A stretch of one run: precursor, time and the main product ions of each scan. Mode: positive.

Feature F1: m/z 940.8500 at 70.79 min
# mz|Relative
351.360|62
554.526|27
573.500|33
591.602|95
592.595|223
593.741|153
594.499|31
613.651|80
616.611|35
637.639|34
640.615|72
641.748|100
655.612|78
656.726|93
657.711|24
658.654|42
659.610|116
680.476|33
685.619|26
692.819|24
814.762|29
856.150|58
880.775|30
884.928|24
922.914|219
923.908|1000
924.957|64
940.857|383

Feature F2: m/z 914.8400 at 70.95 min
# mz|Relative
236.006|62
283.026|230
351.215|81
464.537|68
563.111|68
565.571|247
566.758|196
567.623|87
587.441|240
601.885|85
607.614|64
629.658|291
630.672|236
631.589|433
632.634|242
633.554|66
641.594|111
653.577|60
654.563|239
655.583|132
658.715|244
659.583|559
797.650|70
808.374|74
870.881|69
872.706|59
896.898|420
897.820|1000

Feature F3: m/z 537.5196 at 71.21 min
# mz|Relative
99.069|88
113.055|76
123.070|80
127.164|115
137.158|46
141.072|168
151.033|31
155.116|223
169.178|173
179.095|42
183.147|136
211.221|23
225.188|490
239.264|169
253.243|45
257.205|42
263.240|310
269.262|28
281.218|1000
282.167|58
297.261|302
309.284|50
504.112|86
505.183|42
519.509|144
520.157|366
521.161|110
537.519|399

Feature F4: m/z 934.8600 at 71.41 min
# mz|Relative
549.568|20
550.468|71
551.488|69
577.535|150
578.521|378
579.549|365
603.630|34
604.613|94
605.564|298
606.558|705
607.576|591
631.605|133
632.582|452
633.595|725
634.590|818
635.607|1000
659.676|57
660.622|309
661.595|396
662.712|34
663.728|52
688.692|25
689.720|39
899.837|21
917.853|698

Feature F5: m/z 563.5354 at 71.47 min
# mz|Relative
121.052|97
123.087|123
127.151|116
135.134|135
137.115|98
141.119|194
149.062|105
151.133|86
155.193|170
165.102|89
169.202|207
177.167|71
179.187|64
183.205|122
191.153|91
205.236|92
219.231|70
225.258|303
239.226|77
247.237|68
263.327|217
265.244|149
281.264|668
289.261|416
297.289|99
307.270|1000
309.385|101
323.287|250

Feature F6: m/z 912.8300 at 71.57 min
# mz|Relative
283.061|175
284.065|47
565.737|22
566.351|23
573.529|30
574.756|48
599.514|26
600.698|27
601.632|20
602.513|79
606.693|23
627.542|78
628.621|178
629.672|36
630.530|150
634.820|20
650.573|34
651.656|77
652.631|357
653.528|46
655.711|93
656.619|224
662.602|20
684.681|27
745.135|21
894.797|36
895.968|127
912.834|1000

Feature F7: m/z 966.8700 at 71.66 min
# mz|Relative
313.279|70
369.395|32
582.257|41
591.597|136
619.677|240
620.685|543
621.684|233
623.474|31
637.656|71
638.614|58
639.484|84
653.649|33
667.117|38
667.747|102
693.912|61
737.079|29
822.913|59
827.109|49
851.599|56
866.590|94
881.615|111
882.576|49
885.101|38
904.864|68
921.757|32
931.777|50
948.956|121
949.898|1000

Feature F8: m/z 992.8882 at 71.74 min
# mz|Relative
498.408|29
573.462|44
611.738|30
617.760|34
623.515|42
624.601|24
635.807|72
645.731|453
646.711|25
648.532|54
651.763|23
663.688|33
665.703|48
679.740|39
693.703|152
720.167|112
741.542|24
861.789|51
868.199|38
907.635|137
922.632|34
954.683|39
958.099|40
962.000|26
970.507|99
974.956|77
975.888|1000
977.007|61

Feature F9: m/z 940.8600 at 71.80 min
# mz|Relative
283.094|57
287.180|47
314.363|46
591.592|200
593.663|162
594.637|196
595.727|58
619.661|193
628.521|60
636.637|80
641.570|222
653.613|66
655.543|133
658.553|57
680.569|68
744.504|46
816.774|62
854.147|51
855.847|55
856.498|59
864.019|80
880.847|122
883.002|51
904.979|115
906.067|153
923.154|431
923.982|1000
924.764|192

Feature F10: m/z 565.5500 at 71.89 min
# mz|Relative
127.042|185
137.044|64
141.115|237
155.183|243
165.164|100
169.150|346
183.113|244
197.210|212
211.244|119
225.062|118
235.184|77
239.210|309
253.292|485
263.267|118
267.301|73
281.172|609
282.276|72
291.275|383
297.218|403
299.198|87
308.372|62
309.273|1000
325.358|139
341.279|132
353.389|75
547.478|211
548.408|208
556.849|72

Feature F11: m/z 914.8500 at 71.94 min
# mz|Relative
283.064|81
519.692|24
565.663|38
573.620|30
587.239|26
593.593|21
601.553|23
602.660|45
608.690|23
615.636|24
627.765|31
628.599|36
629.598|45
630.605|116
631.649|69
641.805|64
654.630|96
656.618|33
657.758|27
661.966|30
796.581|25
798.707|23
829.688|27
830.752|22
855.735|19
896.699|48
897.895|338
914.837|1000

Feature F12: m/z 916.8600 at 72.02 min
# mz|Relative
351.151|58
479.459|72
520.511|73
563.740|54
570.942|57
578.484|94
585.594|77
587.710|69
589.653|107
591.487|82
603.677|620
613.009|77
616.029|53
617.689|1000
631.440|100
632.682|78
633.719|114
645.630|84
655.655|159
656.614|249
660.685|92
661.665|109
706.519|51
780.584|71
801.705|61
857.488|73
863.686|61
899.812|576

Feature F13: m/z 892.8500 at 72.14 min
# mz|Relative
563.579|124
564.672|164
565.605|219
577.608|149
579.616|207
591.523|582
592.664|542
593.586|937
605.678|464
606.625|49
607.580|151
610.771|69
611.608|95
617.957|77
618.780|171
619.691|501
620.690|64
621.681|150
633.595|83
635.724|46
651.513|52
756.660|83
760.639|98
761.628|510
808.624|289
874.774|73
875.842|1000
876.842|43

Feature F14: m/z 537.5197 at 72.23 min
# mz|Relative
123.079|83
127.160|136
137.135|70
139.155|27
141.093|167
155.075|267
165.132|28
169.093|167
179.196|34
183.220|137
225.184|384
239.195|137
257.281|56
263.260|318
280.266|26
281.191|1000
282.187|175
283.084|29
291.353|30
297.270|270
309.317|72
477.507|24
504.179|213
505.164|94
518.734|59
519.462|206
520.175|669
521.171|231

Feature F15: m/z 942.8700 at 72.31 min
# mz|Relative
517.370|91
593.846|142
594.768|102
595.882|208
614.514|96
615.603|368
616.872|85
637.607|86
643.532|88
657.690|118
658.755|122
659.581|79
660.556|88
682.688|170
683.592|74
687.719|146
797.679|76
845.627|125
855.028|74
857.835|173
858.665|122
883.597|123
884.754|77
886.843|159
906.929|81
907.876|122
925.347|479
925.993|1000

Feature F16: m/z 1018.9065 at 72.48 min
# mz|Relative
293.172|23
311.240|127
563.731|43
605.760|30
607.597|33
638.099|20
649.839|57
651.481|51
673.674|1000
674.411|30
712.548|23
719.738|134
734.522|35
736.492|31
782.756|29
856.858|39
879.972|23
887.739|29
907.606|31
933.694|104
934.484|61
965.692|25
983.907|50
1001.988|750
1003.042|31
1018.915|247

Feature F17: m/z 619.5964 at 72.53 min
# mz|Relative
135.106|76
149.137|103
165.216|77
169.126|102
197.175|153
219.243|81
225.263|109
233.140|69
297.316|97
307.331|144
319.326|122
321.343|97
335.392|94
337.346|248
341.361|81
345.342|465
349.345|80
363.440|755
364.299|121
365.402|82
373.457|121
391.476|283
545.670|106
601.658|267
602.516|236
603.450|68
610.769|91
619.604|1000

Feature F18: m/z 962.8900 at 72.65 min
# mz|Relative
551.506|29
576.561|35
577.545|184
578.543|557
579.534|479
580.510|32
603.585|48
604.549|209
605.567|220
606.627|201
607.636|217
608.513|27
632.671|78
633.604|105
634.581|173
635.615|152
659.734|84
660.622|197
661.641|457
662.647|846
663.652|1000
687.561|56
688.665|392
689.642|538
690.680|62
691.685|75
927.992|32
945.861|656

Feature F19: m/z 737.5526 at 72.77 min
# mz|Relative
184.037|127
186.060|146
263.204|1000
265.216|149
369.350|138
378.373|130
379.350|206
402.271|146
471.212|171
473.395|153
475.293|622
494.684|120
509.388|128
535.520|135
583.591|341
591.795|336
601.720|513
602.640|168
611.452|148
613.631|290
639.705|213
663.440|800
679.438|119
691.631|214
695.055|349
703.607|161
707.542|127
719.674|619

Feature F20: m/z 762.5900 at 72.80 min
# mz|Relative
184.014|1000
185.021|212
186.027|111
378.361|39
577.568|156
621.592|27

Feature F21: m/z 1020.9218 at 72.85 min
# mz|Relative
313.297|35
609.531|27
645.754|30
653.780|48
663.718|225
671.765|38
673.733|363
721.758|193
735.808|22
797.593|29
852.058|23
884.992|23
1003.922|1000
1004.818|29

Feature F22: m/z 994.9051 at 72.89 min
# mz|Relative
611.613|28
639.733|27
647.670|294
648.720|36
667.798|28
721.717|145
735.687|46
853.866|25
909.770|74
960.137|22
976.951|34
977.912|1000
979.071|21

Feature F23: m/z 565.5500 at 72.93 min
# mz|Relative
123.132|61
127.145|163
137.127|43
141.131|135
155.126|152
165.205|58
169.204|199
183.233|114
197.176|131
211.227|88
239.259|289
253.279|618
257.279|43
263.280|60
267.240|51
281.283|321
282.271|103
291.244|386
297.345|290
309.363|1000
310.205|64
319.297|81
327.287|54
337.231|50
341.325|132
547.510|164
548.711|109
557.094|58

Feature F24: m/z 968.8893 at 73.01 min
# mz|Relative
501.544|81
565.417|74
599.605|62
600.589|58
621.671|256
622.682|686
623.655|220
624.870|60
626.701|144
638.933|87
640.255|155
641.296|116
647.758|280
657.676|66
669.792|137
695.625|69
696.277|70
726.603|81
872.666|107
883.806|222
909.764|132
913.536|59
934.014|71
934.965|61
950.163|142
950.911|252
951.948|1000
958.001|56

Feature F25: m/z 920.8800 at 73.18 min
# mz|Relative
283.068|497
311.385|264
542.431|210
547.575|343
587.740|181
592.937|187
605.688|263
619.541|308
620.359|191
621.589|455
636.694|1000
639.676|190
647.642|344
649.677|228
657.584|222
664.682|358
667.511|190
668.291|221
675.813|338
744.583|212
784.688|406
789.683|249
820.704|304
833.411|290
865.463|346
884.843|260
902.443|370
903.767|678

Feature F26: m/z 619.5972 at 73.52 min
# mz|Relative
135.046|55
137.055|55
149.065|50
151.163|54
163.133|50
165.183|42
169.160|46
177.204|59
179.142|52
183.128|45
193.233|50
205.222|52
219.141|57
233.224|79
247.246|71
261.276|49
265.217|50
281.230|82
289.340|48
309.296|60
319.324|76
323.342|50
337.301|83
345.377|455
363.348|1000
373.374|228
391.393|436
602.431|48

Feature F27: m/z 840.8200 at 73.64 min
# mz|Relative
184.053|331
221.137|63
236.022|359
427.316|94
485.372|69
538.678|83
552.579|262
553.598|105
563.836|128
565.546|230
566.660|680
567.588|828
571.708|107
581.572|62
585.620|145
605.840|79
654.627|78
655.642|1000
656.641|67
699.952|60
725.606|114
756.596|220
781.734|854
782.672|274
805.459|134
821.880|60
822.970|164
823.783|421

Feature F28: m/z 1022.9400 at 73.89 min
# mz|Relative
280.193|23
611.732|35
617.324|28
636.556|20
639.704|86
647.723|47
664.956|49
665.724|113
675.754|260
676.654|163
677.637|205
691.739|47
692.930|30
695.588|20
697.670|23
720.745|28
721.783|91
723.799|29
738.779|26
749.878|41
763.628|25
837.443|24
937.900|146
962.919|46
1004.996|24
1005.983|1000
1006.908|31

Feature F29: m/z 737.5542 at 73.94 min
# mz|Relative
184.051|269
185.146|213
186.141|126
187.116|128
245.211|104
263.282|1000
280.898|84
283.317|116
319.320|154
425.362|90
427.414|104
455.449|137
475.315|344
527.518|106
591.702|356
601.686|78
607.459|117
608.439|89
611.522|91
613.596|494
663.593|855
679.031|115
679.683|134
681.523|87
702.417|75
719.600|567
720.617|102
729.040|150

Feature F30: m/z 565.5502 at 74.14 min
# mz|Relative
113.072|57
123.077|77
127.109|164
141.139|114
155.181|334
165.185|82
169.141|276
183.155|161
225.233|152
239.272|255
253.305|488
263.303|68
267.264|115
281.243|805
282.200|127
297.279|228
308.373|74
309.327|1000
310.250|58
327.362|175
341.341|265
354.411|79
365.361|54
505.497|50
536.742|52
547.613|250
548.461|179
557.450|63

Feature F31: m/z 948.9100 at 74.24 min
# mz|Relative
302.928|74
507.384|151
508.482|65
563.606|68
577.524|92
602.829|125
604.271|61
610.675|56
611.584|57
620.726|146
644.241|83
647.661|68
648.646|76
649.684|190
661.696|104
664.753|146
665.381|53
671.737|66
674.730|94
677.730|85
689.553|157
693.915|68
844.418|67
863.782|116
871.777|141
888.665|97
912.984|54
931.701|1000

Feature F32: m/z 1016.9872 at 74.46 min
# mz|Relative
347.277|26
577.529|97
603.683|63
605.657|1000
629.578|41
630.671|88
631.666|196
633.677|384
659.571|63
661.758|245
687.767|135
689.697|732
692.850|45
693.786|73
701.737|39
714.643|76
715.647|970
717.785|991
718.585|31
743.707|327
745.580|51
759.539|32
881.619|77
931.656|161
932.567|210
982.047|36
999.963|619
1001.259|37

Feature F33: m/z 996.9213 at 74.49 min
# mz|Relative
309.144|98
313.173|165
609.051|92
611.635|80
621.705|72
649.724|490
670.361|101
712.411|75
714.771|77
723.679|104
733.675|58
736.456|65
737.671|128
739.727|75
775.418|73
776.530|96
783.533|62
793.611|59
854.047|112
899.594|62
911.893|216
912.678|92
938.611|96
952.031|131
962.018|233
979.020|77
979.969|1000
989.111|121

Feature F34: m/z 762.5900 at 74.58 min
# mz|Relative
184.010|1000
185.001|232
186.020|80
378.411|30
385.373|28
577.476|131
621.606|48
744.496|31

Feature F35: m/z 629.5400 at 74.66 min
# mz|Relative
145.037|29
149.158|22
159.128|23
161.122|29
163.165|20
175.221|26
187.156|31
189.131|21
261.251|22
267.161|70
270.252|23
271.208|128
289.190|64
327.287|37
339.352|49
341.297|1000
342.295|413
343.320|241
345.236|215
346.286|30
537.482|34
555.623|27
573.579|24
611.447|41
612.571|49

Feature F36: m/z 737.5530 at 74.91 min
# mz|Relative
184.073|88
185.129|67
220.086|66
238.157|55
263.216|1000
280.941|66
283.347|92
303.201|75
339.372|108
350.339|67
369.218|56
385.413|54
425.496|53
440.328|64
451.430|118
457.300|119
469.788|98
475.473|90
591.474|88
598.397|57
601.717|384
613.632|295
663.525|471
664.403|85
679.521|148
695.590|128
719.521|115
720.722|128

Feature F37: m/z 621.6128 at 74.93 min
# mz|Relative
127.044|75
141.110|368
151.094|101
155.170|292
169.014|412
183.218|502
197.223|484
211.195|478
225.174|735
253.236|316
267.331|191
281.294|348
282.332|110
297.305|329
309.343|715
319.368|93
337.396|200
347.402|718
364.672|135
365.374|1000
381.458|109
411.270|92
565.421|292
566.394|79
578.480|105
603.638|273
604.514|166
612.536|104

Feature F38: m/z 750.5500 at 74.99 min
# mz|Relative
184.118|91
266.218|32
359.152|78
361.290|182
364.236|1000
365.237|86
366.300|69
385.333|27
387.313|454
390.274|609
392.307|278
484.303|29
609.532|213
626.658|56
707.600|104
715.586|33
732.559|446
733.658|44

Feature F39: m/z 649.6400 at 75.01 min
# mz|Relative
141.173|107
151.138|53
155.174|61
165.182|113
169.128|86
183.233|73
197.193|86
225.190|75
263.034|56
264.307|63
265.255|94
281.353|70
297.306|59
324.256|52
346.418|75
347.408|52
373.457|107
374.455|315
375.419|376
384.359|83
392.437|494
393.385|488
394.441|126
593.431|163
619.685|105
631.645|753
632.591|301
649.640|1000

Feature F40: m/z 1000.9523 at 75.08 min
# mz|Relative
307.182|79
335.342|77
384.386|95
447.014|100
592.389|119
608.739|140
617.541|82
631.642|358
646.893|92
647.691|113
650.759|185
658.599|259
660.908|123
661.555|111
671.892|82
672.617|125
674.070|161
698.845|97
701.808|1000
743.729|95
800.627|100
833.873|103
865.724|269
896.549|152
941.316|173
960.820|92
983.078|463
983.969|938

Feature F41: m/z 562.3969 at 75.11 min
# mz|Relative
123.086|74
165.176|293
193.142|183
221.118|85
235.181|82
261.302|81
279.214|237
281.149|107
306.273|105
308.302|69
377.260|73
380.235|81
385.338|97
406.392|147
426.481|174
427.370|87
488.567|210
498.466|220
503.027|392
504.343|197
526.687|130
527.584|167
530.127|82
532.600|141
535.060|74
544.468|968
545.457|1000
553.191|86

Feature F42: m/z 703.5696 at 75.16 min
# mz|Relative
184.018|1000
339.318|37
340.342|45
364.203|167
365.258|136
393.362|21
685.685|204

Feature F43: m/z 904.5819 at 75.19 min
# mz|Relative
473.301|21
577.617|264
579.644|45
603.676|525
604.679|93
605.591|1000
620.691|95
621.292|29
630.482|22
631.749|153
647.722|195
648.714|472
658.901|21
659.692|25
691.612|20
723.831|35
768.697|52
782.648|37
790.563|30
808.622|21
817.599|24
819.598|71
845.665|36
886.237|53
886.982|32
887.885|261
888.762|42

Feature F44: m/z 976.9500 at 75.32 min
# mz|Relative
304.123|426
441.339|307
473.245|485
495.500|314
577.957|791
579.574|826
590.613|311
591.549|794
605.595|455
629.679|520
649.689|319
652.682|233
654.693|433
673.843|317
675.738|506
677.768|1000
678.753|417
691.636|391
695.588|329
703.781|611
705.823|544
721.708|220
731.851|267
831.525|417
841.490|285
917.361|308
919.048|325
959.937|282

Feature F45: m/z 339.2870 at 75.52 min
# mz|Relative
81.082|187
93.131|71
107.080|56
109.066|240
111.138|111
121.066|127
123.100|116
125.118|80
135.096|185
137.024|98
139.148|78
149.158|156
151.192|103
153.154|43
163.131|130
165.155|86
167.207|43
177.172|109
191.246|79
247.263|474
265.238|1000
266.167|45
283.205|118
303.364|222
304.381|227
321.321|542
322.367|622
339.285|368

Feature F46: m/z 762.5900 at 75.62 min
# mz|Relative
184.018|1000
185.001|270
186.079|92
378.327|50
385.241|21
577.630|100
621.622|54
744.717|80

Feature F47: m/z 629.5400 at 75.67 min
# mz|Relative
159.162|27
175.091|30
189.187|27
201.152|38
203.155|24
217.149|20
264.199|33
265.218|22
270.300|28
271.200|61
289.258|62
327.296|29
339.410|31
341.264|1000
342.296|354
343.276|221
343.952|26
345.261|257
346.297|26
395.293|36
555.683|24
611.481|45
612.554|68

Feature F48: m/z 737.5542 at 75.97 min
# mz|Relative
184.098|95
186.104|53
263.298|1000
283.179|87
350.345|78
360.249|51
378.252|92
379.409|49
399.435|61
556.569|52
559.270|72
565.658|81
583.464|53
591.611|185
601.548|334
610.515|62
613.606|234
639.737|57
643.384|54
663.730|256
664.603|62
676.357|50
677.607|63
681.464|48
693.280|62
701.659|94
720.021|250
720.834|90

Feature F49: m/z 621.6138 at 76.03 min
# mz|Relative
127.004|69
139.069|68
141.050|327
151.118|57
155.131|218
169.131|366
183.204|357
197.115|341
211.144|436
225.155|375
239.271|782
253.270|157
257.290|91
267.276|101
297.362|801
309.314|742
337.407|43
347.367|728
365.381|1000
368.969|41
392.828|44
536.336|51
565.383|92
577.581|41
586.434|41
603.552|320
604.656|97
612.583|91

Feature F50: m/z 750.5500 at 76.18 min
# mz|Relative
184.056|34
359.243|26
361.241|158
364.254|1000
365.351|50
366.284|36
386.328|32
387.342|377
390.263|535
392.273|252
507.433|24
510.486|23
609.598|138
626.637|50
627.757|27
707.575|69
732.591|398
733.537|22

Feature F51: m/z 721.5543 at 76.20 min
# mz|Relative
184.106|1000
185.003|109
574.332|33
579.792|31
580.487|84
592.510|45
594.091|28
595.419|461
596.387|47
597.531|125
598.466|29
606.507|244
623.524|46
661.449|224
679.713|30
697.298|24
704.415|263

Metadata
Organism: Homo sapiens
Mass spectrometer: LTQ Orbitrap Velos
Preparation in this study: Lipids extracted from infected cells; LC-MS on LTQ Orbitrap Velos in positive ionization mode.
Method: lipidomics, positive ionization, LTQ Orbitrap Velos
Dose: MOI 5
Material: cells
Strain: 2B4
Treatment: mock infection
Time: 72 h post-infection
Project: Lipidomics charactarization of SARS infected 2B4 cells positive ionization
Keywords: proteomics
MassIVE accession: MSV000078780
